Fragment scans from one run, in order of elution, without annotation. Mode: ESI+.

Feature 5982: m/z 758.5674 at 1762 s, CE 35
MZ         Abundance
596.328    100
554.548    49
502.656    47
662.557    41
629.295    33
740.021    31
496.342    23
573.774    20
520.036    16
570.169    14
551.956    12
561.375    12
319.185    12
270.105    11
679.229    10
607.279    10
403.280    10
543.080    9

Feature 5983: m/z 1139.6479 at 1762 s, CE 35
MZ         Abundance
1081.527   100
1121.569   38
1010.598   3
1082.655   3
1111.516   3
1053.503   3
914.499    2
1122.637   1

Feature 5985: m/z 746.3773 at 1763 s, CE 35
MZ         Abundance
584.265    100
566.298    26
728.304    8
548.289    2
463.325    1

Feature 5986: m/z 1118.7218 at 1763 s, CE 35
MZ         Abundance
1100.238   100
878.626    66
1072.746   61
762.208    52
610.288    43
921.527    37
1082.101   29
809.884    25
806.391    21
1074.362   20
855.966    15
1056.642   14
1100.993   14

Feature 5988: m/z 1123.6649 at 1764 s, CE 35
MZ         Abundance
1066.557   100
1106.613   24
1065.507   21
995.574    7
1105.712   5
1067.585   4
1038.598   4
1096.638   3
864.544    2
994.635    2
863.643    2
1062.635   2
899.582    2
1022.787   1
948.988    1
881.531    1

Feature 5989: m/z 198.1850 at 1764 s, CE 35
MZ         Abundance
97.064     100
81.044     54
69.029     54
111.100    38
93.006     38
114.082    27
79.107     26
180.138    23
163.166    19
67.073     19
109.106    18
71.067     17
135.116    12
142.116    9
99.115     8
181.114    7
91.022     5
152.196    3

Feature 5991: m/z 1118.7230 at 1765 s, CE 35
MZ         Abundance
922.379    100
956.974    68
953.067    52
667.437    48
611.089    33
794.485    31
776.213    24
1100.812   23
501.294    19
929.106    9
758.468    8

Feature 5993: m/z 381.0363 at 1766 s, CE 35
MZ         Abundance
312.977    100
311.961    31

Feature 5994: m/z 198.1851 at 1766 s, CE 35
MZ         Abundance
97.004     100
83.071     74
81.075     40
111.142    40
114.111    26
180.208    25
125.081    24
79.023     18
163.190    17
67.083     15
135.165    14
124.134    11
156.107    9
91.024     5
139.080    4
88.096     2
99.125     2
110.107    2

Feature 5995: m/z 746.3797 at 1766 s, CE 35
MZ         Abundance
584.237    100
566.311    24
728.358    8
710.388    1
548.468    1

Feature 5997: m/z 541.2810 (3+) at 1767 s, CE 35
MZ         Abundance
736.506    100
491.307    14
509.675    10
680.024    5
525.760    5
497.872    4
737.386    3
626.378    2
582.687    1
524.986    1
482.084    1
456.124    1
483.721    1

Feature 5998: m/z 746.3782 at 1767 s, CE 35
MZ         Abundance
584.285    100
566.347    24
728.289    6
548.403    2
463.182    1

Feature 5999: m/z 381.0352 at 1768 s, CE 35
MZ         Abundance
312.944    100
311.964    31

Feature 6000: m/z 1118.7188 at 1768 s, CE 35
MZ         Abundance
465.723    100
1100.561   80
938.468    62
942.333    37
920.687    19
955.950    15
720.205    14
541.453    11
1090.259   9
791.526    7

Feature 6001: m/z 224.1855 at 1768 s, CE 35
MZ         Abundance
208.005    100
207.101    87
183.015    70
178.170    29
215.164    20
197.051    18
196.241    17
206.200    13
210.162    11
162.044    7
138.172    5
152.030    5
193.244    4
188.927    4
201.093    3
186.775    3
180.024    2
120.139    2

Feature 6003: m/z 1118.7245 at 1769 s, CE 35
MZ         Abundance
794.741    100
636.190    43
676.494    32
477.399    29
802.413    21
884.479    20
713.497    20
347.341    12

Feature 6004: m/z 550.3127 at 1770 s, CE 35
MZ         Abundance
184.085    100
532.379    50
473.254    4
468.374    1
514.451    1

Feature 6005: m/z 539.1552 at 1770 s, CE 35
MZ         Abundance
273.104    100
315.144    18
521.040    18
249.060    17
381.181    12
267.075    9
339.241    9
297.189    9
195.120    8
363.176    7
503.038    5
401.177    5
484.859    4
153.184    2
261.027    2
399.130    1
285.194    1
485.512    1

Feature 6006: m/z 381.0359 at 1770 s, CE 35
MZ         Abundance
312.955    100
311.980    30

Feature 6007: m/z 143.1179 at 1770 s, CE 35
MZ         Abundance
125.119    100
102.005    16
97.067     8
134.087    7
107.139    6
126.135    2
69.032     2
98.984     1
120.160    1

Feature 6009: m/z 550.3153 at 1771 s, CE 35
MZ         Abundance
184.113    100
532.327    51
473.292    4
514.304    2
468.489    2

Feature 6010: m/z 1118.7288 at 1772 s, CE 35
MZ         Abundance
654.991    100
1100.425   63
1098.201   43
663.365    38
681.543    28
586.575    25
795.450    11

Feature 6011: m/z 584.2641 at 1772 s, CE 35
MZ         Abundance
566.185    100
437.244    24
311.173    10
455.130    8
308.196    6
277.126    5
365.131    5
491.219    3
509.269    2
419.339    2
259.289    2
383.085    1
293.179    1
548.030    1
470.200    1
291.324    1
381.258    1
555.354    1

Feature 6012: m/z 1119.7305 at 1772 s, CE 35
MZ         Abundance
957.461    100
759.392    48
795.386    41
776.564    36
1083.544   36
1085.590   27
398.132    25
1091.796   23
671.468    21
606.485    20
1055.615   20
1029.576   18
782.209    17
616.415    17
656.494    17
1087.507   14
1017.485   6
661.436    5

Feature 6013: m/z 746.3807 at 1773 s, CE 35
MZ         Abundance
584.292    100
566.280    23
728.247    5
548.402    1
372.308    1

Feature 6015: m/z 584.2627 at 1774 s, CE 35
MZ         Abundance
566.137    100
437.147    21
311.260    10
455.216    7
308.082    5
491.203    4
277.186    3
419.235    3
365.230    3
509.259    2
259.105    2
293.247    1
420.160    1

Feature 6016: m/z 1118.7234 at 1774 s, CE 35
MZ         Abundance
681.467    100
794.478    85
766.235    56
1040.718   53
599.342    52
746.417    52
886.288    36
956.726    36
862.268    32
665.680    31
1034.986   25
755.081    23

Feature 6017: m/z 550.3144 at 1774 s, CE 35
MZ         Abundance
184.055    100
532.285    41
468.901    2
473.208    2
514.322    1
540.978    1

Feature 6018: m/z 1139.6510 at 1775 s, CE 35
MZ         Abundance
1081.535   100
1121.554   43
1053.677   4
1010.543   4
1082.570   4
1111.640   3
1122.336   2
914.486    1

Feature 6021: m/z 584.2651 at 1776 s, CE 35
MZ         Abundance
566.162    100
437.211    23
311.190    11
455.184    7
277.187    6
419.274    4
308.216    4
491.323    4
365.296    4
509.298    2
203.172    2
567.058    2
555.627    1
575.067    1
259.201    1
548.185    1
430.094    1
274.217    1

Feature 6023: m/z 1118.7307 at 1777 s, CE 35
MZ         Abundance
907.299    100
795.368    46
1100.070   43
776.271    42
373.032    30
956.502    24

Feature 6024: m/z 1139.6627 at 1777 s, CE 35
MZ         Abundance
1081.555   100
1121.595   36
1010.498   5
1082.572   4
1111.511   3
1053.478   3
1122.579   2
879.414    1
914.585    1

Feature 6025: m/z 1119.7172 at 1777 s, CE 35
MZ         Abundance
1005.131   100
891.662    88
795.398    84
957.497    76
939.022    61
776.375    51
845.976    48
1013.155   47
731.431    43
919.587    37
1075.296   36
745.175    35
1061.405   31
781.557    30
608.474    29
907.119    27
1092.145   24
683.456    21

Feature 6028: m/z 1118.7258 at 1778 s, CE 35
MZ         Abundance
1040.016   100
956.317    88
664.156    70
505.915    60
1029.462   58
1086.430   51
470.375    45
940.183    44
701.558    33
637.096    23
955.258    13
794.343    10

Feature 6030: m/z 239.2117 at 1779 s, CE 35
MZ         Abundance
221.176    100
196.982    43
193.230    34
133.106    31
211.098    27
230.820    16
198.044    15
222.096    13
208.048    12
131.155    10
174.822    8
224.190    7
119.058    7
137.143    6
111.857    5
170.071    4
163.983    4
202.974    4

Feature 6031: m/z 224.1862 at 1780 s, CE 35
MZ         Abundance
207.157    100
208.189    77
178.187    74
183.008    55
196.992    46
199.101    20
190.199    19
204.808    14
158.873    14
187.990    14
188.975    13
192.097    12
182.065    11
153.187    11
180.215    10
196.005    8
197.930    8
215.187    8

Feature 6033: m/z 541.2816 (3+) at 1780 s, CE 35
MZ         Abundance
736.490    100
491.379    14
509.718    11
525.644    5
497.895    4
679.781    2
680.418    2
482.110    2
582.696    2
626.210    1
456.277    1
1221.499   1
524.826    1

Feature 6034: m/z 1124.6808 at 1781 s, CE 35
MZ         Abundance
1066.668   100
1106.755   26
1065.772   23
995.658    6
1096.544   4
1105.877   4
1038.617   4
1067.623   3
994.611    3
864.442    2
1062.758   2
949.619    2
899.584    2
1022.562   1

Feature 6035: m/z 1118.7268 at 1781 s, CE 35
MZ         Abundance
956.111    100
485.980    46
838.457    42
943.111    36
655.509    30
539.179    30
1060.475   21
363.399    20
1100.783   19
637.646    16
693.449    16
733.521    13
615.430    12
776.270    11
745.688    10
938.439    9
1082.256   7

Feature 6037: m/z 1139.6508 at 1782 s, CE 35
MZ         Abundance
1081.572   100
1121.565   42
1010.543   4
1111.577   4
1053.564   3
1082.516   3
1122.566   1
914.574    1

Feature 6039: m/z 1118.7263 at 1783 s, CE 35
MZ         Abundance
769.511    100
518.999    74
554.996    72
1100.239   65
1082.632   56
1037.560   53
381.258    39
458.248    25
645.662    24
663.712    24
890.584    19

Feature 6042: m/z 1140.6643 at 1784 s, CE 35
MZ         Abundance
1082.591   100
1122.620   47
1081.935   30
1011.729   5
1121.981   4
1083.640   4
1112.545   3
1054.235   3
915.454    2
1123.412   2
1011.114   1
914.709    1
1054.897   1

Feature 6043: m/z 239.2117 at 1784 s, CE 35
MZ         Abundance
221.171    100
197.228    13
172.092    13
202.866    9
169.099    8
211.231    7
88.119     6
211.888    6
204.082    6
198.035    6
79.033     5
199.011    5
204.981    4
169.864    3
167.135    3
170.959    3
139.135    3
155.112    3

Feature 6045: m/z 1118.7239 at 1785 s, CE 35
MZ         Abundance
1075.002   100
391.429    52
956.548    51
438.137    45
1001.370   43
635.145    40
1032.486   39
637.194    33
926.365    24
794.371    22
902.513    21
608.540    21
1016.950   17
979.801    11
539.295    10

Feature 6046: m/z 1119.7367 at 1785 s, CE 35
MZ         Abundance
957.202    100
795.305    55
990.346    45
812.817    36
1047.655   31
835.268    30
1074.728   30
1055.411   29
809.069    28
637.184    21
959.345    18
488.165    10
1101.373   9
759.455    9
939.125    7

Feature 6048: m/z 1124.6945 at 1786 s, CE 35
MZ         Abundance
1066.611   100
1106.650   24
1065.584   16
1105.854   5
995.031    4
995.640    4
1067.559   3
1038.693   3
1096.293   3
1062.616   2
1096.909   2
864.458    2
1037.913   2
899.560    1
949.548    1

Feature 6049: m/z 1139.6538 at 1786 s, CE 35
MZ         Abundance
1081.589   100
1121.577   37
1111.732   4
1010.550   3
1053.535   3
1082.626   3
914.563    1
1122.661   1

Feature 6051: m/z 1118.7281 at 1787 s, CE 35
MZ         Abundance
794.605    100
956.303    44
1090.488   27
870.524    27
775.964    27
1100.380   24
938.223    21
623.373    20
1082.622   15
955.528    12

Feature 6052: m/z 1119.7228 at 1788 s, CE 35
MZ         Abundance
795.499    100
853.215    54
593.076    31
939.394    31
1019.177   28
933.407    28
1001.342   19
1012.912   19
1091.598   18
662.955    16
734.246    14
1075.443   13
1002.614   11
1101.777   11
602.272    9
549.185    8
481.686    5
965.718    4

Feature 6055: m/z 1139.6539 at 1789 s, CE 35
MZ         Abundance
1081.556   100
1121.589   40
1010.520   4
1111.622   4
1082.579   3
1053.531   3
1122.467   1
879.482    1

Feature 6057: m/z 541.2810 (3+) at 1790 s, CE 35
MZ         Abundance
736.518    100
491.345    12
509.682    10
525.679    5
680.070    4
497.775    3
737.420    2
582.784    2
626.302    1
529.151    1

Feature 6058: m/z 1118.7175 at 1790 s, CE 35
MZ         Abundance
486.572    100
955.983    82
674.745    68
795.680    64
667.631    35
636.548    30
826.963    26
1086.871   23
1074.700   22
838.350    16
556.919    15
609.229    12

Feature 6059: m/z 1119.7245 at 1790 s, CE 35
MZ         Abundance
957.241    100
939.107    74
1085.611   68
990.725    48
658.357    45
1101.662   43
903.597    39
473.566    35
913.301    30
795.157    28
630.208    28
1091.760   27
637.274    21
777.161    20
861.153    20
835.902    17

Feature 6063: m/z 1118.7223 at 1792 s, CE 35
MZ         Abundance
1020.479   100
413.450    89
906.601    88
666.185    80
794.380    79
1034.147   78
956.357    72
776.543    70
671.474    70
1101.536   64
1082.471   61
1064.120   60
1046.033   59
1084.390   58
1005.262   57
527.153    45
662.500    42
881.619    36

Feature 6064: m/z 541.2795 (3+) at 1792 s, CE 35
MZ         Abundance
736.507    100
491.369    14
509.794    9
680.003    6
525.720    5
497.864    4
626.253    2
404.874    2
737.466    1
481.993    1
456.224    1
474.853    1
582.639    1

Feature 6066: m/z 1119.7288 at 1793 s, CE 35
MZ         Abundance
913.376    100
987.382    95
669.354    69
827.210    60
712.198    47
957.744    43
584.275    40
1061.615   36
795.075    32
1059.327   20
828.353    18
474.865    13

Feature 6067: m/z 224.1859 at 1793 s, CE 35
MZ         Abundance
207.093    100
208.220    81
183.035    52
214.823    11
178.222    10
198.989    9
196.107    8
197.011    8
180.902    6
210.071    5
156.205    4
193.169    3
187.906    3
148.845    3
161.025    3
153.954    3
162.116    3
158.888    3

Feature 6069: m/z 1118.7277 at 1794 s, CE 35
MZ         Abundance
956.199    100
1082.244   28
557.130    24
483.303    23
836.223    22
811.127    19
583.068    18
597.547    18
1100.117   18
638.660    18
954.697    17
964.637    15
471.021    13
808.219    13
794.718    11
655.466    9
1058.327   8
366.318    8

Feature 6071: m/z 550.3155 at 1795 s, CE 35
MZ         Abundance
532.276    100
184.133    37
473.326    15
514.267    3
450.279    2
468.413    2
293.365    1
419.885    1

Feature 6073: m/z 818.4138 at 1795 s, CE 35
MZ         Abundance
786.578    100
777.958    66
736.239    55
679.785    47
736.856    31
801.051    28
680.432    27
665.987    23
744.603    21
722.587    14
688.157    13
571.211    10
472.166    10
727.716    9
743.980    8
730.224    6
795.726    6
801.970    6

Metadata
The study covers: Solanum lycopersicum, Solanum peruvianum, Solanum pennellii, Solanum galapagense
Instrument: LTQ-FT (Thermo Fisher Scientific)
Sample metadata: tissue: fruit; organism: Solanum pimpinellifolium; cultivar: LA1589
Title: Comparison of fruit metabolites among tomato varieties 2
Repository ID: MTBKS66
